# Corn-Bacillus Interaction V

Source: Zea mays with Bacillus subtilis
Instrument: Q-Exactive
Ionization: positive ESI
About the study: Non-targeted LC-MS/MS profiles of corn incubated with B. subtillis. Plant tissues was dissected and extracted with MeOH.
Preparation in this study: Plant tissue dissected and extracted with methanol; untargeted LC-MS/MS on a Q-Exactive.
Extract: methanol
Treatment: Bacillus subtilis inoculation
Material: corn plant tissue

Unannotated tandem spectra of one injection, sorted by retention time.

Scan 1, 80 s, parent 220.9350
# m/z,relative abundance
90.9767,0.60
91.0542,0.31
97.8937,0.02
107.0501,0.03
118.0421,0.04
119.0491,1.00
133.0666,0.03
135.0443,0.37
161.0617,0.02
163.0391,0.61
163.0773,0.10
164.0603,0.02
171.1269,0.04
174.9866,0.04
176.9825,0.05
178.1226,0.97
196.9405,0.03
198.0033,0.03
199.9984,0.05

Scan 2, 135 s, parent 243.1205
# m/z,relative abundance
91.0555,0.03
105.0343,0.05
123.1179,0.03
162.0090,0.06
179.0040,0.04
179.1009,0.03
197.0121,0.58
198.0170,0.04
215.0255,0.21
220.9081,0.05
220.9949,0.08
243.1203,1.00

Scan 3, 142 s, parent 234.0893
# m/z,relative abundance
84.9600,0.84
88.0222,0.40
149.0610,0.12
155.0718,0.15
166.0516,0.22
166.9835,0.17
173.0829,0.21
177.0567,0.38
179.1091,0.47
190.1025,0.10
210.9510,1.00
212.9493,0.17
217.1103,0.62
228.9642,0.69
234.0924,0.17

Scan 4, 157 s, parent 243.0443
# m/z,relative abundance
84.9607,0.05
105.0343,0.08
109.0742,0.04
162.0089,0.04
179.0040,0.15
185.0231,0.04
197.0123,1.00
198.0181,0.07
211.1253,0.03
215.0226,0.46
220.0305,0.04
220.9087,0.04
220.9957,0.15

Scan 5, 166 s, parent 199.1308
# m/z,relative abundance
88.9685,0.21
90.9477,0.09
100.0757,0.17
106.9919,0.11
107.9505,0.12
114.9717,0.08
125.0024,0.29
125.9610,0.12
128.9508,1.00
131.9742,0.16
135.9454,0.32
140.0724,0.06
146.9614,0.80
149.9867,0.06
153.9561,0.27
155.9767,0.07
158.0031,0.13
158.9613,0.37
176.0137,0.10
176.9734,0.08
176.9843,0.08
199.1305,0.48

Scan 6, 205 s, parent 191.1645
# m/z,relative abundance
100.0250,0.06
105.0709,0.23
105.9629,0.48
107.9597,0.40
115.1122,0.05
116.9662,0.46
128.0193,0.75
129.0223,0.06
133.0649,0.96
139.9821,0.60
141.9806,0.05
146.0313,0.19
146.0615,0.05
149.9538,0.11
151.9515,0.06
165.0637,0.83
167.9646,0.13
167.9771,1.00
168.0265,0.07
168.9813,0.05
169.9627,0.06
169.9756,0.07

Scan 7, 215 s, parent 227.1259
# m/z,relative abundance
80.9486,0.04
83.0865,0.04
84.9599,0.46
90.9767,0.77
102.9710,0.04
105.9357,0.06
119.9758,0.04
128.9524,0.18
143.9983,0.07
146.9624,0.05
155.0599,0.05
158.9658,0.06
162.0097,0.20
163.0041,0.14
163.9406,0.33
170.0831,0.15
177.0195,0.05
181.9531,0.18
186.9577,0.07
201.1269,0.04
204.9355,0.04
227.1253,1.00

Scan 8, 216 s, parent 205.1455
# m/z,relative abundance
87.0441,1.00
88.0484,0.06
107.0613,0.03
113.9649,0.08
115.9653,0.03
116.0543,0.06
119.0864,0.02
131.9755,0.05
141.9781,0.09
147.0463,0.02
147.0807,0.14
148.0877,0.02
165.1155,0.02
166.0500,0.65

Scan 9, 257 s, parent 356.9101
# m/z,relative abundance
82.9454,0.04
90.9767,1.00
124.0882,0.06
162.1317,0.03
183.8798,0.04
220.9346,0.66
288.9260,0.18

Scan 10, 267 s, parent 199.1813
# m/z,relative abundance
75.1007,0.08
83.0864,0.10
88.9686,0.16
90.9773,0.08
100.0758,0.40
106.9931,0.08
107.9513,0.11
114.9724,0.08
115.9800,0.07
125.0040,0.14
125.9626,0.15
128.9508,1.00
131.9743,0.23
135.9453,0.34
146.9614,0.79
149.9862,0.08
153.9562,0.17
155.9770,0.09
158.9615,0.33
176.9744,0.15
177.9812,0.07
199.1807,0.47

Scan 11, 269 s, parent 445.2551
# m/z,relative abundance
105.0700,0.42
119.0868,0.05
133.0652,0.07
143.0871,0.04
161.1344,0.05
171.1188,0.05
188.1434,1.00
189.1469,0.14
206.1564,0.03
368.2086,0.06

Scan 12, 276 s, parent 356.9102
# m/z,relative abundance
80.9485,0.05
82.0047,0.02
90.9767,1.00
123.1178,0.03
125.8759,0.03
187.0647,0.04
202.1104,0.03
220.9346,0.71
225.8051,0.04
288.9214,0.25

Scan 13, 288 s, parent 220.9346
# m/z,relative abundance
87.0449,0.02
90.9767,1.00
91.0549,0.08
97.9920,0.03
119.0493,0.31
133.0662,0.03
135.0458,0.04
145.0663,0.03
147.1188,0.02
157.9753,0.05
163.0391,0.27
163.0781,0.12
178.1229,0.37
200.9001,0.03

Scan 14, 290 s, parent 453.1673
# m/z,relative abundance
413.2713,0.01
453.1673,1.00

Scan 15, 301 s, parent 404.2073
# m/z,relative abundance
225.0977,0.04
285.1120,0.08
335.1528,1.00
336.1631,0.28
353.1638,0.40
354.1725,0.06
358.1750,0.05
363.1522,0.09

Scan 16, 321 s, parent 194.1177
# m/z,relative abundance
89.0609,0.02
90.9490,0.02
95.0504,0.04
107.0506,0.04
111.9698,0.02
113.9653,0.30
131.9762,0.14
135.0460,0.57
136.0496,0.05
136.0893,0.02
149.0621,0.02
150.0574,0.07
154.9926,0.03
167.0730,0.04
178.0529,0.13
194.1209,1.00

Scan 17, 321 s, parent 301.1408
# m/z,relative abundance
88.0767,0.06
89.0603,0.06
90.9775,0.06
95.0863,0.05
106.0878,0.05
113.9651,0.04
152.0408,0.05
159.8128,0.04
162.9093,0.05
170.0919,0.07
215.8531,0.04
227.9622,0.04
261.1872,0.06
284.2995,0.06
301.1400,1.00

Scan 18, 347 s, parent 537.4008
# m/z,relative abundance
89.0606,0.03
167.0728,0.04
195.0680,0.04
213.0757,0.16
214.0818,0.03
236.1293,0.02
281.2948,0.32
282.2491,0.05
282.2780,1.00
283.2670,0.53
283.2964,0.13
284.2666,0.07
299.3051,0.22
300.3125,0.03
421.2643,0.04
477.3202,0.07
537.4055,0.60

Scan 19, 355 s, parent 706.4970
# m/z,relative abundance
80.0546,0.04
102.0675,0.05
117.0910,0.05
124.0806,0.04
146.0937,0.03
168.1068,0.03
190.1199,0.03
327.0778,0.11
383.1407,0.30
384.1443,0.05
439.2031,0.55
440.2065,0.12
495.2658,1.00
496.2690,0.24
551.3283,0.52
552.3314,0.14
576.5061,0.04
577.5128,0.03
607.3911,0.55
608.3942,0.17
663.4537,0.36
664.4572,0.11

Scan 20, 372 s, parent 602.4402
# m/z,relative abundance
135.0813,0.02
153.0928,0.03
177.0937,0.03
179.1085,0.02
181.0860,0.04
195.0674,0.01
195.1041,0.02
199.1000,0.02
209.0809,0.06
223.0623,0.01
223.0967,0.05
227.0709,0.01
227.0914,0.19
228.0983,0.04
269.1020,0.06
279.1606,0.02
325.1693,0.01
360.1805,0.01
378.1872,0.04
490.3138,0.21
491.3149,0.05
602.4390,1.00

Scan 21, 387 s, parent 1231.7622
# m/z,relative abundance
203.1456,0.05
219.1745,1.00
220.1811,0.16
259.1737,0.14
260.1761,0.14
301.1765,0.22
369.2047,0.27
370.2112,0.05
413.2374,0.15
427.2475,0.06
631.4082,0.07
632.4037,0.05
703.4335,0.19
704.4237,0.05
719.4199,0.05
937.5635,0.04
938.5922,0.04
994.6186,0.06
1157.7173,0.17
1158.7200,0.14
1198.7699,0.33
1199.7668,0.26

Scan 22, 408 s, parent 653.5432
# m/z,relative abundance
80.0547,0.03
102.0677,0.04
107.0492,0.08
117.0912,0.03
121.0649,0.03
124.0810,0.03
150.0912,0.06
163.1119,0.16
165.1275,0.08
168.1019,0.07
190.1225,0.26
191.1262,0.03
192.1383,0.42
193.1414,0.06
218.1178,0.10
236.1280,0.17
238.1447,0.03
264.1228,1.00
265.1261,0.17
282.1331,0.85
283.1365,0.13
447.3472,0.05

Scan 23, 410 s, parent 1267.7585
# m/z,relative abundance
87.0449,0.03
89.0602,0.05
117.0921,0.03
146.0945,0.02
203.1447,0.04
219.1544,0.05
219.1745,1.00
220.1810,0.15
301.2190,0.03
323.0432,0.03
782.2701,0.03
1199.7716,0.54
1200.7772,0.41
1201.7927,0.05
